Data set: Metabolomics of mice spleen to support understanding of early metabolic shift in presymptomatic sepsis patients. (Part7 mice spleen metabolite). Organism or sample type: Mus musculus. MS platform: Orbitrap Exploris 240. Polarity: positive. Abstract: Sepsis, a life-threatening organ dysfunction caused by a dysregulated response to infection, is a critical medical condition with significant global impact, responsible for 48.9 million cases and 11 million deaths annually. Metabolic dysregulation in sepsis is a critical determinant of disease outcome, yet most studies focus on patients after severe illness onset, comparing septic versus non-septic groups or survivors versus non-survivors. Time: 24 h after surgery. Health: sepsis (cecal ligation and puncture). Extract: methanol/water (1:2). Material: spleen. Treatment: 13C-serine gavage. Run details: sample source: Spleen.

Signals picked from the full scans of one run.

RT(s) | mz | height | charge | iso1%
284 | 579.854 | 5.1e5 | - | -
284 | 706.465 | 5.0e5 | - | -
284 | 185.165 | 4.9e5 | - | -
284 | 784.627 | 4.6e5 | - | -
284 | 706.265 | 4.6e5 | 2 | 43
284 | 706.165 | 4.5e5 | 2 | 79
284 | 90.055 | 4.4e5 | - | -
284 | 784.738 | 4.1e5 | - | -
284 | 715.134 | 4.0e5 | - | -
284 | 718.969 | 3.9e5 | - | -
284 | 719.273 | 3.8e5 | - | -
284 | 652.784 | 3.8e5 | - | -
284 | 719.071 | 3.7e5 | - | -
284 | 719.372 | 3.7e5 | - | -
284 | 869.279 | 3.5e5 | 2 | 60
284 | 653.883 | 3.5e5 | - | -
284 | 676.608 | 3.3e5 | - | -
284 | 654.157 | 3.2e5 | - | -
284 | 203.103 | 2.9e5 | - | -
284 | 579.686 | 2.7e5 | - | -
285 | 251.106 | 2.2e6 | 1 | 9
285 | 726.223 | 1.2e6 | - | -
285 | 726.098 | 1.0e6 | - | -
285 | 645.755 | 9.3e5 | - | -
285 | 726.348 | 8.8e5 | - | -
285 | 245.113 | 8.8e5 | - | -
285 | 725.972 | 7.9e5 | 2 | 112
285 | 645.643 | 7.2e5 | 3 | 65
285 | 645.532 | 6.9e5 | 3 | 68
285 | 263.124 | 6.8e5 | - | -
285 | 396.222 | 6.5e5 | 1 | 19
285 | 829.967 | 5.7e5 | - | -
285 | 416.262 | 5.6e5 | - | -
285 | 829.826 | 5.1e5 | - | -
285 | 645.421 | 4.5e5 | - | -
285 | 581.179 | 4.4e5 | - | -
285 | 829.680 | 4.2e5 | - | -
285 | 706.065 | 4.1e5 | 2 | 125
285 | 719.172 | 3.8e5 | - | -
285 | 581.080 | 3.6e5 | - | -
285 | 653.974 | 3.5e5 | - | -
285 | 830.111 | 3.4e5 | - | -
285 | 715.024 | 3.4e5 | 3 | 121
285 | 676.774 | 3.3e5 | - | -
285 | 815.476 | 3.0e5 | 2 | 70
285 | 829.539 | 2.8e5 | - | -
285 | 86.096 | 1.9e6 | - | -
285 | 343.209 | 7.7e5 | - | -
285 | 255.132 | 5.9e5 | - | -
285 | 476.235 | 4.9e5 | - | -
285 | 516.946 | 3.4e5 | - | -
286 | 303.179 | 2.7e6 | 2 | 26
286 | 424.217 | 4.6e5 | - | -
287 | 487.251 | 1.5e6 | - | -
287 | 219.712 | 8.8e5 | - | -
287 | 286.187 | 7.7e5 | - | -
287 | 208.653 | 3.5e5 | - | -
287 | 292.169 | 2.9e5 | - | -
287 | 303.145 | 2.4e6 | 1 | 17
287 | 166.072 | 3.5e5 | - | -
287 | 162.076 | 2.9e5 | - | -
288 | 544.315 | 1.9e6 | 2 | 55
288 | 473.272 | 8.4e5 | 3 | 62
288 | 253.067 | 8.0e5 | - | -
288 | 363.212 | 5.8e5 | - | -
288 | 127.050 | 3.7e5 | - | -
288 | 238.124 | 3.6e5 | - | -
288 | 323.064 | 3.2e5 | - | -
289 | 242.114 | 2.9e6 | 1 | 12
289 | 488.265 | 2.3e6 | 2 | 57
289 | 127.070 | 6.7e5 | 1 | 12
289 | 339.059 | 4.1e5 | - | -
289 | 359.723 | 3.8e5 | - | -
289 | 327.166 | 3.3e5 | - | -
289 | 313.175 | 3.3e5 | - | -
289 | 323.887 | 3.3e5 | 3 | 46
289 | 417.222 | 2.1e6 | 2 | 42
289 | 290.135 | 1.5e6 | 1 | 12
289 | 485.327 | 7.4e5 | 2 | 63
289 | 407.207 | 5.2e5 | - | -
289 | 229.155 | 5.0e5 | - | -
289 | 363.698 | 3.4e5 | - | -
289 | 414.905 | 3.2e5 | - | -
289 | 236.128 | 2.9e5 | - | -
289 | 273.108 | 2.7e5 | - | -
290 | 288.203 | 1.4e6 | 1 | 13
290 | 258.145 | 4.8e5 | - | -
290 | 246.145 | 3.4e5 | - | -
290 | 610.628 | 3.4e5 | - | -
290 | 444.742 | 3.3e5 | 2 | 45
290 | 444.993 | 3.3e5 | - | -
290 | 157.097 | 3.1e5 | - | -
291 | 384.188 | 1.9e6 | 1 | 14
291 | 400.231 | 4.2e5 | - | -
291 | 404.251 | 3.1e5 | - | -
291 | 311.124 | 1.4e6 | - | -
291 | 301.205 | 1.1e6 | 2 | 30
291 | 416.262 | 1.1e6 | 1 | 19
291 | 318.177 | 1.1e6 | - | -
291 | 315.646 | 6.0e5 | - | -
291 | 255.095 | 4.5e5 | - | -
291 | 400.753 | 4.2e5 | 2 | 41
291 | 183.076 | 4.1e5 | - | -
291 | 237.163 | 4.0e5 | - | -
291 | 409.245 | 4.0e5 | - | -
291 | 630.284 | 3.9e5 | - | -
291 | 656.650 | 3.0e5 | - | -
292 | 222.656 | 1.0e6 | 2 | 18
292 | 359.265 | 8.7e5 | - | -
292 | 252.159 | 6.9e5 | 1 | 16
292 | 279.101 | 6.5e5 | 1 | 11
292 | 261.090 | 6.4e5 | - | -
292 | 104.071 | 5.7e5 | - | -
292 | 485.223 | 3.1e5 | - | -
293 | 306.166 | 2.8e6 | - | -
293 | 445.733 | 2.0e6 | 2 | 42
293 | 345.213 | 1.2e6 | - | -
293 | 517.160 | 1.0e6 | 1 | 26
293 | 477.249 | 9.5e5 | - | -
293 | 604.896 | 7.9e5 | 2 | 71
293 | 375.235 | 7.6e5 | - | -
293 | 732.379 | 7.3e5 | 1 | 40
293 | 403.599 | 5.3e5 | 3 | 79
293 | 187.108 | 4.7e5 | - | -
293 | 288.155 | 4.0e5 | - | -
293 | 275.125 | 4.0e5 | - | -
293 | 270.145 | 3.7e5 | - | -
293 | 74.060 | 3.4e5 | - | -
293 | 424.207 | 1.1e6 | 2 | 45
293 | 440.225 | 3.7e5 | - | -
293 | 400.255 | 3.5e5 | - | -
293 | 317.182 | 3.3e5 | - | -
294 | 431.261 | 9.2e5 | - | -
294 | 336.729 | 8.5e5 | - | -
294 | 603.263 | 8.4e5 | - | -
294 | 331.198 | 6.5e5 | - | -
294 | 495.273 | 6.3e5 | - | -
294 | 304.187 | 4.7e5 | - | -
295 | 384.711 | 2.4e6 | 2 | 44
295 | 359.240 | 1.9e6 | - | -
295 | 244.129 | 8.9e5 | - | -
295 | 349.185 | 8.1e5 | - | -
295 | 366.224 | 3.1e5 | - | -
295 | 345.225 | 2.9e5 | - | -
295 | 317.218 | 1.5e6 | 1 | 12
295 | 401.731 | 1.4e6 | 2 | 26
295 | 415.197 | 1.4e6 | 2 | 43
295 | 802.455 | 1.2e6 | 2 | 88
295 | 401.982 | 1.2e6 | - | -
295 | 639.358 | 7.5e5 | - | -
295 | 277.134 | 5.7e5 | - | -
295 | 404.175 | 3.9e5 | - | -
295 | 237.090 | 3.9e5 | - | -
295 | 272.682 | 2.8e5 | - | -
295 | 628.663 | 2.8e5 | - | -
296 | 613.971 | 9.2e5 | - | -
296 | 251.064 | 6.1e5 | - | -
296 | 113.035 | 6.1e5 | - | -
296 | 545.297 | 5.4e5 | 3 | 94
296 | 614.172 | 5.3e5 | - | -
296 | 234.650 | 4.9e5 | - | -
296 | 767.212 | 4.9e5 | - | -
296 | 153.066 | 4.6e5 | - | -
296 | 468.293 | 4.3e5 | - | -
296 | 476.277 | 4.3e5 | 2 | 62
296 | 516.208 | 3.9e5 | - | -
296 | 613.770 | 3.8e5 | - | -
296 | 614.371 | 3.0e5 | - | -
296 | 248.666 | 2.9e5 | - | -
297 | 359.265 | 2.6e6 | - | -
297 | 411.272 | 2.5e6 | 1 | 21
297 | 604.318 | 1.6e6 | 1 | 27
297 | 356.745 | 1.2e6 | 2 | 34
297 | 206.139 | 1.1e6 | - | -
297 | 318.631 | 1.0e6 | 2 | 31
297 | 283.158 | 1.0e6 | 1 | 14
297 | 197.626 | 8.8e5 | - | -
297 | 406.698 | 7.3e5 | 2 | 38
297 | 302.663 | 5.7e5 | - | -
297 | 303.166 | 5.7e5 | - | -
297 | 640.414 | 5.3e5 | 2 | 78
297 | 454.241 | 4.6e5 | - | -
297 | 129.102 | 4.2e5 | - | -
297 | 427.279 | 4.2e5 | - | -
297 | 318.127 | 2.9e5 | - | -
297 | 471.220 | 2.9e6 | - | -
297 | 260.635 | 1.9e6 | - | -
297 | 520.263 | 9.1e5 | 1 | 31
297 | 432.220 | 6.8e5 | - | -
297 | 398.203 | 3.5e5 | - | -
297 | 389.203 | 3.1e5 | - | -
298 | 422.240 | 2.3e6 | 1 | 22
298 | 176.092 | 1.3e6 | - | -
298 | 274.140 | 6.7e5 | - | -
298 | 144.066 | 4.4e5 | - | -
298 | 112.051 | 3.2e5 | - | -
299 | 725.946 | 1.8e6 | 2 | 81
299 | 482.236 | 1.7e6 | 1 | 22
299 | 232.137 | 9.3e5 | - | -
299 | 483.266 | 8.4e5 | 3 | 68
299 | 231.134 | 5.6e5 | - | -
299 | 607.319 | 5.4e5 | - | -
299 | 724.395 | 4.9e5 | 2 | 55
299 | 136.076 | 1.1e6 | - | -
299 | 852.961 | 1.0e6 | 2 | 83
299 | 427.234 | 6.6e5 | - | -
299 | 359.240 | 6.4e5 | - | -
299 | 426.984 | 5.7e5 | 2 | 48
299 | 368.229 | 4.9e5 | - | -
299 | 222.076 | 4.4e5 | - | -
299 | 417.246 | 4.0e5 | - | -
299 | 290.171 | 3.1e5 | - | -
299 | 253.068 | 2.9e5 | - | -
300 | 397.220 | 1.5e6 | - | -
300 | 291.119 | 1.1e6 | - | -
300 | 260.160 | 1.0e6 | 1 | 19
300 | 273.108 | 8.5e5 | - | -
300 | 225.121 | 7.1e5 | - | -
300 | 315.166 | 5.1e5 | - | -
300 | 248.653 | 4.2e5 | - | -
300 | 879.921 | 3.1e5 | - | -
301 | 263.124 | 2.2e6 | - | -
301 | 126.066 | 9.8e5 | - | -
301 | 498.256 | 6.0e5 | - | -
301 | 336.096 | 5.9e5 | - | -
301 | 402.246 | 5.7e5 | - | -
301 | 389.251 | 5.4e5 | - | -
301 | 635.380 | 4.9e5 | - | -
301 | 879.721 | 4.3e5 | - | -
301 | 320.182 | 4.2e5 | - | -
301 | 793.973 | 4.1e5 | - | -
301 | 413.706 | 4.0e5 | - | -
301 | 794.224 | 3.6e5 | - | -
301 | 635.581 | 3.6e5 | - | -
301 | 338.182 | 3.4e5 | - | -
301 | 733.268 | 3.0e5 | 3 | 94
301 | 484.240 | 3.0e5 | - | -
301 | 247.111 | 2.6e6 | 1 | 10
301 | 157.097 | 2.1e6 | - | -
301 | 441.209 | 7.7e5 | - | -
301 | 147.076 | 7.5e5 | - | -
301 | 340.198 | 6.9e5 | - | -
301 | 70.065 | 6.1e5 | - | -
301 | 284.101 | 5.2e5 | - | -
302 | 387.271 | 1.9e6 | - | -
302 | 436.272 | 1.3e6 | 2 | 43
302 | 359.265 | 1.0e6 | - | -
302 | 326.182 | 9.7e5 | - | -
302 | 308.150 | 3.8e5 | - | -
302 | 437.251 | 3.5e5 | - | -
302 | 317.218 | 2.7e5 | - | -
303 | 529.225 | 2.0e6 | - | -
303 | 370.209 | 1.6e6 | 1 | 17
303 | 514.226 | 1.3e6 | - | -
303 | 359.240 | 1.1e6 | 1 | 18
303 | 659.378 | 9.1e5 | 2 | 73
303 | 347.229 | 3.9e5 | - | -
303 | 439.921 | 3.1e5 | 3 | 65
303 | 383.204 | 2.8e5 | - | -
303 | 262.165 | 2.9e6 | 1 | 13
303 | 460.288 | 6.4e5 | - | -
303 | 187.108 | 5.5e5 | - | -
303 | 138.043 | 4.1e5 | - | -
303 | 369.013 | 3.9e5 | - | -
303 | 398.203 | 3.3e5 | - | -
304 | 307.044 | 1.0e6 | 1 | 16
304 | 310.176 | 1.0e6 | 1 | 17
304 | 258.145 | 9.3e5 | 1 | 13
304 | 638.410 | 9.0e5 | - | -
304 | 540.848 | 6.5e5 | 2 | 54
304 | 412.249 | 6.4e5 | 2 | 43
304 | 359.193 | 5.9e5 | - | -
304 | 478.269 | 3.8e5 | 1 | 30
304 | 388.255 | 3.7e5 | - | -
304 | 201.087 | 3.1e5 | - | -
305 | 201.123 | 2.0e6 | - | -
305 | 217.118 | 1.1e6 | - | -
305 | 417.246 | 1.0e6 | 1 | 19
305 | 587.351 | 8.3e5 | 2 | 60
305 | 492.334 | 7.0e5 | 2 | 55
305 | 501.267 | 4.1e5 | 1 | 32
305 | 544.382 | 3.2e5 | - | -
305 | 427.266 | 2.6e6 | 2 | 50
305 | 274.176 | 1.9e6 | 1 | 11
305 | 630.998 | 1.6e6 | 3 | 89
305 | 345.225 | 1.4e6 | 1 | 16
305 | 402.271 | 1.4e6 | 1 | 20
305 | 391.719 | 1.3e6 | 2 | 38
305 | 627.175 | 9.0e5 | 1 | 25
305 | 223.118 | 8.2e5 | 1 | 11
305 | 437.772 | 7.4e5 | 2 | 42
305 | 307.122 | 5.6e5 | - | -
305 | 199.144 | 5.4e5 | - | -
305 | 421.722 | 4.8e5 | 2 | 28
305 | 290.135 | 2.9e5 | - | -
306 | 314.091 | 2.2e6 | 2 | 30
306 | 359.265 | 1.4e6 | - | -
306 | 269.113 | 1.1e6 | - | -
306 | 303.166 | 7.5e5 | - | -
306 | 333.156 | 4.9e5 | - | -
306 | 245.100 | 3.4e5 | - | -
307 | 306.081 | 1.9e6 | 1 | 13
307 | 488.235 | 1.0e6 | 1 | 26
307 | 374.240 | 4.6e5 | - | -
307 | 322.055 | 4.3e5 | - | -
307 | 435.740 | 4.2e5 | - | -
307 | 446.237 | 4.0e5 | - | -
307 | 529.273 | 3.6e5 | - | -
307 | 599.971 | 3.0e5 | - | -
307 | 596.267 | 1.7e6 | 1 | 32
307 | 326.182 | 1.1e6 | - | -
307 | 331.234 | 8.8e5 | 1 | 11
307 | 418.230 | 5.0e5 | - | -
307 | 331.198 | 4.8e5 | - | -
307 | 276.138 | 3.6e5 | - | -
307 | 420.230 | 3.2e5 | - | -
308 | 332.182 | 1.5e6 | - | -
308 | 405.271 | 1.5e6 | - | -
308 | 225.121 | 1.5e6 | - | -
308 | 484.954 | 1.4e6 | 3 | 61
308 | 361.245 | 1.4e6 | 1 | 20
308 | 546.806 | 8.5e5 | 2 | 60
308 | 726.927 | 6.0e5 | 2 | 69
308 | 207.080 | 5.9e5 | - | -
308 | 271.075 | 5.5e5 | - | -
308 | 556.236 | 4.9e5 | - | -
308 | 401.215 | 4.3e5 | - | -
308 | 442.277 | 3.9e5 | 1 | 27
308 | 303.064 | 3.8e5 | - | -
308 | 508.288 | 3.6e5 | - | -
308 | 204.136 | 3.1e5 | - | -
309 | 387.272 | 2.1e6 | 1 | 20
309 | 488.972 | 1.6e6 | 3 | 79
309 | 268.127 | 7.7e5 | - | -
309 | 732.954 | 7.7e5 | 2 | 77
309 | 507.979 | 6.0e5 | 3 | 102
309 | 147.076 | 5.4e5 | - | -
309 | 364.873 | 4.7e5 | 3 | 74
309 | 229.118 | 4.5e5 | - | -
309 | 342.166 | 4.4e5 | - | -
309 | 528.800 | 4.1e5 | 2 | 57
309 | 340.719 | 2.9e5 | - | -
309 | 221.642 | 2.8e5 | - | -
309 | 89.060 | 1.0e6 | - | -
309 | 241.118 | 1.0e6 | - | -
309 | 296.124 | 1.0e6 | 1 | 12
309 | 258.145 | 8.4e5 | - | -
309 | 240.134 | 7.6e5 | - | -
309 | 444.779 | 6.0e5 | 2 | 47
309 | 239.103 | 5.6e5 | - | -
309 | 173.078 | 3.7e5 | - | -
309 | 286.176 | 3.2e5 | - | -
310 | 368.229 | 4.2e5 | - | -
310 | 381.213 | 3.9e5 | 1 | 22
310 | 533.293 | 3.9e5 | - | -
310 | 245.113 | 3.7e5 | - | -
310 | 292.169 | 2.8e6 | - | -
310 | 259.129 | 1.0e6 | - | -
310 | 666.386 | 9.2e5 | 2 | 72
310 | 444.593 | 5.8e5 | 3 | 65
310 | 455.225 | 4.1e5 | - | -
310 | 495.290 | 3.1e5 | - | -
310 | 403.230 | 2.8e5 | - | -
311 | 550.223 | 2.9e6 | 1 | 25
311 | 187.108 | 2.2e6 | 1 | 9
311 | 467.225 | 2.0e6 | 1 | 21
311 | 551.304 | 1.9e6 | - | -
311 | 90.055 | 1.3e6 | - | -
311 | 291.049 | 9.5e5 | 1 | 17
311 | 114.055 | 6.4e5 | - | -
311 | 177.087 | 6.0e5 | - | -
311 | 314.111 | 5.6e5 | - | -
311 | 567.101 | 4.7e5 | - | -
311 | 138.043 | 4.4e5 | - | -
311 | 203.103 | 3.9e5 | - | -
311 | 604.349 | 3.7e5 | 2 | 73
311 | 345.213 | 3.2e5 | - | -
311 | 619.354 | 2.9e5 | 2 | 80
312 | 573.648 | 2.0e6 | 3 | 91
312 | 253.118 | 1.3e6 | 1 | 12
312 | 334.690 | 8.2e5 | 2 | 33
312 | 359.204 | 5.4e5 | - | -
312 | 159.028 | 4.2e5 | - | -
312 | 430.488 | 4.1e5 | - | -
312 | 859.970 | 3.2e5 | - | -
312 | 430.738 | 3.1e5 | - | -
312 | 302.195 | 8.1e5 | - | -
312 | 99.044 | 5.9e5 | - | -
312 | 603.382 | 4.6e5 | - | -
312 | 678.422 | 4.2e5 | 2 | 66
312 | 452.617 | 3.6e5 | 3 | 88
312 | 344.205 | 2.8e5 | - | -
313 | 362.086 | 8.8e5 | - | -
313 | 527.980 | 7.6e5 | 3 | 95
313 | 555.252 | 7.5e5 | - | -
313 | 262.645 | 6.7e5 | - | -
313 | 524.282 | 6.4e5 | - | -
313 | 453.754 | 5.5e5 | - | -
313 | 328.696 | 3.7e5 | - | -
314 | 331.234 | 2.1e6 | 1 | 17
